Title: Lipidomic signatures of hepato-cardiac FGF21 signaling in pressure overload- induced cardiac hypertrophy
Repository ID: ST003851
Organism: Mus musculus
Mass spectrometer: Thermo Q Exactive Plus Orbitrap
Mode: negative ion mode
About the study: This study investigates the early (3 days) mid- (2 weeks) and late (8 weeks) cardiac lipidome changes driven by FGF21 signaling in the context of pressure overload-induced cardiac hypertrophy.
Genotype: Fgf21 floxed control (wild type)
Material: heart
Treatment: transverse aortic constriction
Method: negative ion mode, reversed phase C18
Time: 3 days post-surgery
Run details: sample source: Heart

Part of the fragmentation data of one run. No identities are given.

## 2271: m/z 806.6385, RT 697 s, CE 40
78.9575 999
80.9616 98
168.0423 234
169.0451 60
255.2068 58
255.2334 986
283.2645 417
329.2474 49
744.6087 48
745.6197 82
746.5997 688

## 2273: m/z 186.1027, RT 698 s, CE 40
70.9572 22
75.9879 19
92.9942 30
97.9299 53
99.9248 23
113.9253 37
115.9194 26
116.9943 58
142.8979 31
145.0762 59
166.9919 39
170.0715 228
186.1029 999

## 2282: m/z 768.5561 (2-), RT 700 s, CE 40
283.2637 398
305.2483 999
480.3098 49
768.5559 699

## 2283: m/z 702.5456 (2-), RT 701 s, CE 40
255.2333 999
281.2480 284
464.3140 46
702.5456 686

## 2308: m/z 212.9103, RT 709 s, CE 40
68.9942 56
116.9945 52
118.9229 999
164.9964 67
173.0017 53
192.9901 125
212.9105 245

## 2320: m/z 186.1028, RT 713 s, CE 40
70.0578 21
92.9940 25
97.9294 20
99.9240 73
111.8932 20
115.9194 52
116.9947 34
127.8885 37
145.0757 46
158.8919 21
166.9919 26
170.0716 168
186.1029 999

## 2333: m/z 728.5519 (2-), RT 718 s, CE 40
140.0103 41
196.0368 51
279.2327 586
280.2360 717
281.2406 368
464.3140 40
465.3164 53
466.3166 44
728.5537 999

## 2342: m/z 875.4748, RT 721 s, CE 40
65.0676 58
78.9575 999
92.8833 64
279.2325 71
519.2198 100
521.2371 80
523.2479 99
539.2429 223
567.2391 575
772.4779 82
783.4659 356
839.6936 83

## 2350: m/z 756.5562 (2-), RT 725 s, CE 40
140.0103 41
279.2325 999
297.2793 405
756.5582 737

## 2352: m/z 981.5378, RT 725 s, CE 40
89.9242 149
90.9222 448
90.9320 918
91.9300 995
93.9453 229
107.9249 246
109.9404 195
112.0321 80
146.9217 109
149.9357 999
192.9284 191
193.9259 634
276.9254 91
405.3968 108
485.6756 101
648.0416 105
704.0874 101

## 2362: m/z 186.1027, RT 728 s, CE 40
55.0006 16
68.9219 20
68.9943 18
92.9936 22
97.9299 45
99.9243 31
116.9941 39
142.8965 25
145.0759 60
158.8925 39
170.0715 184
186.1029 999

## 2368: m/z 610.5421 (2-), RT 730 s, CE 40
85.5077 123
92.0151 88
92.4689 88
116.9947 95
119.6605 93
154.4044 114
154.8214 100
157.8715 101
165.0065 92
212.7755 119
218.9709 106
242.8776 102
308.2962 258
564.5377 999
796.0479 156

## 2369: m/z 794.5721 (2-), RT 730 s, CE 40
140.0103 43
196.0374 49
279.2328 83
283.2647 578
331.2648 999
480.3104 56
726.5452 73
794.5723 997

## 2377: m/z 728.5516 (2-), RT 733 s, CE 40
171.5621 45
270.1963 51
279.2318 620
280.2357 725
281.2407 342
307.2632 81
417.7749 51
585.0133 51
728.5550 999
765.2656 61
791.1488 52
793.5215 62
999.6761 56
1193.7195 58

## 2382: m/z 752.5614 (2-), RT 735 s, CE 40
111.7641 32
122.1083 34
140.0104 56
259.2433 32
272.8193 32
279.2330 442
303.2327 670
309.2816 36
466.3294 111
466.5596 39
524.0506 41
752.5599 999

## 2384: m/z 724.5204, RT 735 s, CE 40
115.9194 999
158.9747 241

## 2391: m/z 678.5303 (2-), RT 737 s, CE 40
96.5935 126
103.9746 52
106.0520 46
110.7353 52
112.9842 999
115.9186 91
144.1865 46
452.2369 49
1086.6508 63

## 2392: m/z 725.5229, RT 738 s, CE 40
115.9194 999
116.9195 249
116.9268 50
158.9745 241
159.9753 83
182.9623 42

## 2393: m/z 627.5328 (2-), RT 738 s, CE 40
112.4292 549
173.4289 713
192.1117 654
369.9688 810
375.8839 721
454.7006 699
483.8383 627
562.4311 749
582.7603 783
1051.2827 999

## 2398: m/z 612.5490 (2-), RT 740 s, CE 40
96.6020 320
107.3608 185
133.1299 175
137.9845 175
234.6896 225
290.3790 226
566.5414 999
610.0929 204
734.5335 209
821.4835 225
940.3384 312

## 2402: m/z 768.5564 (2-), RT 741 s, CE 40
115.9194 47
140.0107 72
283.2637 558
305.2484 999
768.5566 807
1089.8882 40
1184.4263 41
1474.6106 44

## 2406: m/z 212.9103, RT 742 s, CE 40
68.9942 47
112.9840 65
116.9944 50
118.9229 999
144.9895 44
164.9959 61
173.0015 56
192.9895 132
193.0082 50
212.9107 253

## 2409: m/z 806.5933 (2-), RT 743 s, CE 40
168.0422 43
255.2333 916
283.2642 406
746.5728 999

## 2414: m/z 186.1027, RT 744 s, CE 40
58.9995 14
88.0155 17
92.9941 31
99.9243 90
100.9245 18
101.9228 24
104.0711 17
104.1154 16
111.8928 31
115.9194 122
116.9943 49
127.8881 45
128.0898 16
135.9334 19
142.8969 23
145.0763 55
158.8924 21
166.9922 20
170.0716 196
186.1028 999

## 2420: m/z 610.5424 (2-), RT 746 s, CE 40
224.8172 73
256.2929 67
308.2967 150
336.3302 78
367.2648 71
442.0323 82
564.5369 999

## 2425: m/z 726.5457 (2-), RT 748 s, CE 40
279.2325 999
464.3130 55
726.5466 598

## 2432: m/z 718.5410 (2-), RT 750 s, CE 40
255.2332 999
283.2638 363
718.5419 559

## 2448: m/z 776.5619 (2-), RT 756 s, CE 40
121.2845 30
121.7830 35
130.2691 33
140.0105 58
153.8081 33
196.0377 74
257.2290 58
301.2170 488
317.3434 34
327.2382 40
329.2496 275
343.9889 34
381.2083 37
464.3146 54
492.3464 142
776.5603 999

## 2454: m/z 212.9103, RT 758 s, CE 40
68.9942 50
116.9943 40
118.9229 999
144.9891 45
192.9902 114
212.9102 224

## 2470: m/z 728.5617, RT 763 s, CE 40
78.9575 105
140.0104 54
279.2328 999
466.3310 63
728.5626 279

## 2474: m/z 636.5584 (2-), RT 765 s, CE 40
88.6679 40
115.9194 66
235.2075 81
293.2856 75
329.0008 40
336.3286 291
452.9761 42
574.3175 42
590.5533 999
612.5804 54

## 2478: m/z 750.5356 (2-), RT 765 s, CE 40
115.9193 999
158.9745 382
303.2320 64
750.5457 98

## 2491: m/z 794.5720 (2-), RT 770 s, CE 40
140.0104 81
196.0376 96
247.8212 46
259.2427 63
283.2653 120
285.0213 41
303.2322 836
311.2617 80
311.2957 579
319.2733 41
323.1347 47
331.2643 252
508.3441 103
520.8839 43
794.5721 999
898.6547 49
1329.3057 63

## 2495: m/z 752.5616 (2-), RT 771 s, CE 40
115.9194 240
116.9195 113
117.9176 49
140.0111 43
158.9745 75
279.2327 40
305.2484 999
446.3035 49
464.3134 86
752.5616 821

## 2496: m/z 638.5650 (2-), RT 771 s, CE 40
96.5933 181
98.5753 91
104.2816 83
105.0058 81
115.7969 95
117.9168 85
121.4598 86
137.4816 103
152.0936 81
157.4280 88
162.4638 103
185.2859 91
221.4247 85
337.3350 125
338.3335 128
352.2311 95
366.9861 111
558.0046 103
592.5619 999

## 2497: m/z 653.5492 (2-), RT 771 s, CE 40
185.4492 771
204.7278 690
226.6568 639
262.4803 741
262.9590 811
446.6468 723
763.2336 799
1044.5244 999
1095.7073 853
1259.3629 922

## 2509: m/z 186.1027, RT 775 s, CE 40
61.9867 28
92.9942 24
99.9245 107
115.9193 160
116.9941 35
125.0954 18
127.8880 17
145.0758 64
161.8226 17
170.0714 197
186.1028 999

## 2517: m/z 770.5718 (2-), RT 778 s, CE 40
281.2482 471
309.2796 999
770.5705 701

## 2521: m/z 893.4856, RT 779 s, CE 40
78.9575 999
139.9070 69
140.0108 61
170.8889 48
196.0372 99
215.9205 43
252.9570 66
270.9637 78
281.2477 70
288.9746 52
370.1061 45
537.2326 82
539.2422 144
555.2390 104
581.2191 178
583.2338 427
801.4818 221

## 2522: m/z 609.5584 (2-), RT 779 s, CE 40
86.2818 321
113.7361 300
116.9270 326
123.2838 291
130.7995 259
205.4905 274
219.6730 282
233.4227 271
408.5902 360
563.5510 999
638.9000 450

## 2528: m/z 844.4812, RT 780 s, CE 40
78.9576 864
99.9244 304
115.9189 209
119.1006 125
141.9591 172
152.9945 159
179.8911 190
193.0958 102
196.8942 379
281.2489 280
283.2638 378
627.4124 123
654.6789 130
724.2575 106
784.4411 187
784.6310 115
844.4821 999

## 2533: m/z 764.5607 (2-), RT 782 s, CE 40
140.0103 68
196.0375 52
255.2325 87
259.2437 56
281.2849 44
303.2323 999
460.3202 63
478.3297 179
704.5602 65
764.5630 953

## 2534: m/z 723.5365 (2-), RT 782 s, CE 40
99.9244 75
115.9193 999
116.9276 45
158.9745 391

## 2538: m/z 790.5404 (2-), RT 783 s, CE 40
119.8111 44
140.0098 90
147.6217 39
169.9555 38
196.0373 80
219.7619 45
220.1830 37
241.7966 46
255.2343 199
278.1130 34
281.2480 93
283.2664 526
303.2335 52
327.2336 650
329.2489 211
349.0461 41
360.6843 56
480.3098 82
730.5764 179
790.5508 999
1055.6744 48

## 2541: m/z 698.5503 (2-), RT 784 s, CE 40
279.2327 999
698.5520 258

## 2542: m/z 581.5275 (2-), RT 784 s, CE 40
111.1657 575
120.5957 542
134.5971 512
186.9650 500
193.8848 551
214.9944 579
311.4023 578
472.3505 546
535.5230 999
654.3412 634
758.4543 616

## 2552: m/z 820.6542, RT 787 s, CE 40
78.9575 999
80.9618 100
140.0105 53
168.0427 138
170.0467 46
255.2330 69
283.2647 72
297.2797 51
303.2326 437
311.2957 106
329.2503 137
337.3119 295
357.2818 115
758.6265 43
759.6325 59
760.6348 513

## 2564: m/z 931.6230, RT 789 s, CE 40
115.9193 999
158.9745 296

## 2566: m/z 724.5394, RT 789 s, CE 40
115.9194 999
116.9196 234
116.9269 62
158.9745 257
159.9751 105

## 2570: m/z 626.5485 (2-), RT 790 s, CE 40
102.3930 717
129.6594 707
241.4042 726
254.8625 755
287.4836 706
350.8426 791
531.7645 733
668.2139 938
1018.3141 904
1245.9807 999

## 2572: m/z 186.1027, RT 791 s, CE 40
92.9942 27
93.9529 19
99.9245 29
115.9193 71
116.9942 59
117.9976 27
125.0955 23
142.8965 30
145.0764 52
158.8921 67
166.9918 34
170.0716 222
186.1029 999

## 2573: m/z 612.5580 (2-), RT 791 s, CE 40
89.2824 177
94.9202 165
96.5933 340
127.3003 190
130.0396 187
308.2968 433
480.2921 231
566.5523 999
751.5419 185
996.8238 284
1166.2327 200

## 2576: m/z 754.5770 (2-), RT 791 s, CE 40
105.7804 30
106.3167 31
124.0946 34
144.5843 31
277.2161 150
305.2485 705
333.2799 195
466.3279 66
745.8353 38
754.5762 999
800.7545 34
1188.8075 39

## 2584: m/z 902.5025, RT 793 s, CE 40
78.9575 999
99.9244 345
114.9479 70
115.9193 197
116.9271 70
141.9589 102
179.8912 395
180.8987 143
196.8943 599
219.9229 55
295.2994 153
431.2939 75
515.2227 48
556.2479 48
558.2644 248
576.2789 50
842.4583 136
884.4973 215
898.4789 50
902.5010 504

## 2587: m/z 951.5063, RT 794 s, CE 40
78.9575 999
139.9068 50
140.0099 47
155.9015 71
170.8892 59
187.8922 72
196.0381 45
492.3458 79
493.3504 94
549.2639 65
551.2775 116
567.2744 204
583.2752 49
595.2701 455
859.4964 146

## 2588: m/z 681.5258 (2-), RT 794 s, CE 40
106.0408 26
122.6375 31
128.0720 24
132.6724 25
182.0207 51
195.3826 28
233.5274 31
561.9172 30
637.5385 80
681.5275 999

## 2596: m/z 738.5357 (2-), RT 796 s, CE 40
115.9193 999
158.9744 321

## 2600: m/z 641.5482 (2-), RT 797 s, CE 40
120.6664 612
198.9748 739
500.9109 698
598.2347 864
871.9267 675
991.1954 999
1062.9586 781

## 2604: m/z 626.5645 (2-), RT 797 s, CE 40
87.2671 107
87.2728 103
105.8919 77
118.1920 93
135.9853 90
142.6953 106
179.5821 90
220.7619 92
268.6394 106
294.6654 99
580.5605 999
718.4636 106
1129.8324 111

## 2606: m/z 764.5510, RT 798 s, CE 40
115.9193 999
116.9276 49
158.9743 256
255.2331 46
266.9932 52
277.1040 46
280.7647 51
313.2363 52

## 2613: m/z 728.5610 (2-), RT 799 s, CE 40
255.2330 100
281.2483 103
309.2796 999
436.2846 59
728.5616 619

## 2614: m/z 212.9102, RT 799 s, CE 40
68.9942 44
116.9944 60
118.9229 999
144.9894 44
164.9961 60
173.0016 54
192.9900 132
193.0081 40
212.9105 248

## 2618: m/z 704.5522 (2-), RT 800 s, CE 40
140.0103 46
196.0379 34
255.2330 748
256.2366 814
257.2392 314
283.2646 70
284.2686 87
466.3177 48
704.5539 999
